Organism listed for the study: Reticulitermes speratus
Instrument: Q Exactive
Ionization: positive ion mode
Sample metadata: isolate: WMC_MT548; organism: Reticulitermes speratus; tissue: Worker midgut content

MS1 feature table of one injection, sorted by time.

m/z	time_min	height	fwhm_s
875.5047	32.53	1.4e5	12
624.5719	32.53	1.1e5	42
837.5499	32.53	8.0e4	10
577.5194	32.53	5.9e4	10
672.4968	32.53	4.3e4	8
285.9689	32.53	4.0e4	27
881.5103	32.53	3.0e4	14
457.2716	32.53	2.8e4	29
322.8682	32.53	2.6e4	58
249.1546	32.53	2.6e4	49
702.5364	32.53	2.5e4	27
835.5896	32.57	2.6e4	12
677.5511	32.57	2.5e4	15
565.3627	32.57	2.3e4	29
728.4638	32.60	1.5e5	12
734.4717	32.60	5.8e4	12
750.4450	32.60	5.3e4	10
774.4607	32.60	3.1e4	16
310.8406	32.60	2.6e4	10
485.3526	32.60	2.5e4	16
336.0080	32.63	3.9e4	38
648.5426	32.63	3.1e4	15
335.0326	32.63	2.9e4	47
318.9076	32.63	2.7e4	61
664.4913	32.67	8.6e4	14
625.5751	32.67	4.3e4	36
520.5090	32.67	3.0e4	18
917.0096	32.67	2.6e4	8
689.4976	32.70	6.6e4	30
650.5879	32.70	5.6e4	8
304.1919	32.70	3.0e4	27
742.5747	32.70	2.4e4	28
691.5393	32.73	8.2e4	17
705.4711	32.73	6.0e4	27
926.0158	32.73	4.4e4	8
438.3791	32.73	3.6e4	54
411.2508	32.73	2.8e4	38
574.9033	32.73	2.7e4	25
350.9823	32.73	2.5e4	30
700.5728	32.77	1.5e5	20
